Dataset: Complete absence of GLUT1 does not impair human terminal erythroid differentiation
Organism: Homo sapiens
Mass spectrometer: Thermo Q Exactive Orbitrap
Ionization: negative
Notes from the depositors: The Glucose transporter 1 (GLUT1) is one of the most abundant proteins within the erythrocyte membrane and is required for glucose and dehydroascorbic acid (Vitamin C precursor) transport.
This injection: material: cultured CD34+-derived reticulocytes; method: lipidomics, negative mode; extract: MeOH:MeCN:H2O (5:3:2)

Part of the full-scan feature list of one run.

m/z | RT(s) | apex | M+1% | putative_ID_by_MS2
306.076 | 13 | 5.6e7 | 11 |
302.052 | 13 | 4.8e7 | - |
320.062 | 13 | 4.7e7 | - |
606.075 | 13 | 1.9e7 | - |
240.051 | 13 | 1.7e7 | - |
505.988 | 13 | 9.3e6 | - |
342.044 | 13 | 8.0e6 | - | C11H13NNaO10-
338.989 | 13 | 8.0e6 | - |
264.952 | 13 | 7.8e6 | - | 2,3-bisphospho-D-glycerate, C3H8O10P2 [M-H]-
426.022 | 13 | 7.1e6 | - |
184.985 | 13 | 3.5e6 | - |
272.089 | 13 | 2.2e6 | - |
166.974 | 13 | 2.0e6 | - |
527.970 | 13 | 2.0e6 | - |
360.971 | 13 | 1.9e6 | - |
662.102 | 13 | 1.8e6 | - |
286.934 | 13 | 1.8e6 | - |
628.056 | 13 | 1.7e6 | - |
302.534 | 13 | 1.7e6 | - |
196.060 | 13 | 1.3e6 | - |
322.068 | 13 | 9.8e5 | - |
587.029 | 13 | 3.7e5 | - |
237.091 | 15 | 3.4e8 | - |
215.032 | 15 | 1.1e8 | 7 |
295.050 | 15 | 1.0e8 | 9 |
311.024 | 15 | 1.1e7 | - |
145.061 | 15 | 1.1e7 | 6 |
161.045 | 15 | 5.7e6 | - |
313.021 | 15 | 4.8e6 | - |
146.045 | 15 | 4.4e6 | - |
368.983 | 15 | 3.2e6 | - |
417.155 | 15 | 3.2e6 | - |
377.086 | 15 | 2.6e6 | - |
513.146 | 15 | 2.5e6 | - |
128.034 | 15 | 1.9e6 | - |
344.033 | 15 | 9.9e5 | - |
149.044 | 15 | 9.7e5 | - |
358.018 | 15 | 9.5e5 | - |
154.927 | 15 | 6.7e5 | - |
127.050 | 15 | 6.0e5 | - |
168.027 | 15 | 5.6e5 | - |
364.026 | 15 | 5.0e5 | - |
131.045 | 15 | 3.7e5 | - |
179.055 | 16 | 6.4e6 | 6 |
203.020 | 16 | 3.0e6 | - |
377.053 | 16 | 1.6e6 | - |
256.934 | 16 | 1.5e6 | - |
338.937 | 16 | 1.5e6 | - |
332.864 | 16 | 1.1e6 | - |
330.867 | 16 | 1.0e6 | - |
459.057 | 16 | 9.9e5 | - |
258.931 | 16 | 9.1e5 | - |
145.998 | 16 | 9.1e5 | - |
393.027 | 16 | 7.2e5 | - |
532.989 | 16 | 6.5e5 | - |
379.050 | 16 | 6.1e5 | - |
405.143 | 16 | 5.9e5 | - |
237.472 | 16 | 4.2e5 | - |
350.040 | 16 | 2.9e5 | - |
380.000 | 16 | 2.5e5 | - |
319.095 | 17 | 2.3e7 | 10 |
335.069 | 17 | 5.3e6 | 9 |
401.098 | 17 | 3.3e6 | 12 |
280.979 | 17 | 2.9e6 | - |
227.065 | 17 | 2.5e6 | - |
469.029 | 17 | 2.3e6 | - |
378.956 | 17 | 2.1e6 | - |
499.075 | 17 | 2.0e6 | 16 |
362.982 | 17 | 2.0e6 | - |
296.953 | 17 | 1.9e6 | - |
483.101 | 17 | 1.8e6 | 15 |
170.043 | 17 | 1.7e6 | - |
417.072 | 17 | 1.6e6 | - |
156.027 | 17 | 1.6e6 | - |
198.975 | 17 | 1.5e6 | - |
394.930 | 17 | 1.5e6 | - |
171.027 | 17 | 1.4e6 | - |
239.077 | 17 | 1.3e6 | - |
178.972 | 17 | 1.2e6 | - |
460.959 | 17 | 1.2e6 | - |
475.031 | 17 | 1.1e6 | - |
282.958 | 17 | 1.0e6 | - |
565.104 | 17 | 8.4e5 | - |
380.953 | 17 | 8.3e5 | - |
312.927 | 17 | 7.8e5 | - |
542.962 | 17 | 7.4e5 | - |
181.071 | 17 | 6.8e5 | - |
200.054 | 17 | 6.7e5 | - |
298.950 | 17 | 5.9e5 | - |
132.945 | 17 | 5.8e5 | - |
573.008 | 17 | 5.6e5 | - |
320.034 | 17 | 5.5e5 | - |
550.866 | 17 | 4.6e5 | - |
309.068 | 17 | 4.5e5 | - |
200.954 | 17 | 4.4e5 | - |
186.038 | 17 | 4.3e5 | - |
212.065 | 17 | 4.3e5 | - |
552.863 | 17 | 4.1e5 | - |
560.934 | 17 | 4.0e5 | - |
314.924 | 17 | 4.0e5 | - |
655.012 | 17 | 3.8e5 | - |
634.867 | 17 | 3.8e5 | - |
616.895 | 17 | 3.8e5 | - |
364.961 | 17 | 3.8e5 | - |
462.956 | 17 | 3.7e5 | - |
536.889 | 17 | 3.7e5 | - |
624.965 | 17 | 3.5e5 | - |
356.891 | 17 | 3.4e5 | - |
366.015 | 17 | 3.3e5 | - |
302.908 | 17 | 3.2e5 | - |
236.708 | 17 | 3.1e5 | - |
544.960 | 17 | 2.9e5 | - |
238.031 | 17 | 2.8e5 | - |
243.039 | 17 | 2.8e5 | - |
737.015 | 17 | 2.6e5 | - |
618.893 | 17 | 2.6e5 | - |
236.015 | 17 | 2.5e5 | - |
250.031 | 17 | 2.4e5 | - |
575.005 | 17 | 2.3e5 | - |
470.859 | 17 | 2.2e5 | - |
216.946 | 17 | 2.2e5 | - |
446.982 | 17 | 2.2e5 | - |
489.048 | 17 | 2.2e5 | - |
141.016 | 18 | 3.8e7 | 5 |
305.023 | 18 | 9.3e6 | 9 |
223.020 | 18 | 7.0e6 | 7 |
387.026 | 18 | 6.0e6 | 11 |
156.990 | 18 | 5.9e6 | 4 |
320.997 | 18 | 5.4e6 | 8 |
403.000 | 18 | 4.7e6 | - |
418.974 | 18 | 3.0e6 | 10 |
485.004 | 18 | 2.4e6 | - |
336.971 | 18 | 1.8e6 | - |
500.978 | 18 | 1.8e6 | 19 |
238.994 | 18 | 1.7e6 | - |
582.981 | 18 | 1.5e6 | 17 |
567.007 | 18 | 1.3e6 | - |
581.078 | 18 | 1.2e6 | - |
476.933 | 18 | 1.2e6 | - |
298.932 | 18 | 1.1e6 | - |
434.948 | 18 | 9.7e5 | - |
598.955 | 18 | 9.6e5 | - |
558.936 | 18 | 9.4e5 | - |
516.951 | 18 | 9.2e5 | - |
515.049 | 18 | 9.0e5 | - |
597.052 | 18 | 7.9e5 | - |
664.984 | 18 | 7.8e5 | - |
574.910 | 18 | 6.5e5 | - |
680.958 | 18 | 6.3e5 | - |
380.935 | 18 | 6.1e5 | - |
396.927 | 18 | 6.1e5 | - |
314.906 | 18 | 6.0e5 | - |
478.930 | 18 | 6.0e5 | - |
640.939 | 18 | 5.8e5 | - |
649.010 | 18 | 5.5e5 | - |
410.904 | 18 | 4.6e5 | - |
396.909 | 18 | 4.6e5 | - |
746.987 | 18 | 4.4e5 | - |
614.928 | 18 | 4.2e5 | - |
738.917 | 18 | 4.2e5 | - |
371.060 | 18 | 4.1e5 | - |
672.887 | 18 | 4.0e5 | - |
696.932 | 18 | 3.7e5 | - |
494.905 | 18 | 3.5e5 | - |
590.884 | 18 | 3.4e5 | - |
695.029 | 18 | 3.4e5 | - |
404.998 | 18 | 3.3e5 | - |
338.969 | 18 | 3.2e5 | - |
433.046 | 18 | 3.1e5 | - |
478.912 | 18 | 3.1e5 | - |
658.913 | 18 | 2.9e5 | - |
412.901 | 18 | 2.9e5 | - |
352.945 | 18 | 2.9e5 | - |
532.925 | 18 | 2.6e5 | - |
674.886 | 18 | 2.6e5 | - |
462.938 | 18 | 2.5e5 | - |
254.968 | 18 | 2.2e5 | - |
600.953 | 18 | 2.2e5 | - |
820.918 | 18 | 2.2e5 | - |
376.945 | 18 | 2.0e5 | - |
592.882 | 18 | 2.0e5 | - |
353.049 | 19 | 9.7e5 | - |
227.101 | 19 | 3.1e5 | - |
259.074 | 19 | 2.4e5 | - |
360.989 | 19 | 2.1e5 | - |
145.097 | 22 | 5.0e5 | - |
313.120 | 22 | 2.3e5 | - |
158.974 | 24 | 3.4e5 | - |
242.176 | 25 | 1.4e6 | 13 | C13H24NO3-
235.076 | 25 | 4.2e5 | 9 |
144.044 | 25 | 5.4e5 | 9 |
221.118 | 29 | 4.1e6 | 14 |
165.040 | 29 | 4.8e5 | 4 |
149.008 | 29 | 2.6e5 | - |
327.181 | 31 | 2.2e5 | 19 |
329.143 | 33 | 4.6e5 | 21 |
162.055 | 34 | 2.4e5 | - |
309.171 | 38 | 6.4e5 | 19 |
143.107 | 42 | 1.4e7 | 0 |
144.110 | 42 | 1.3e6 | 3 |
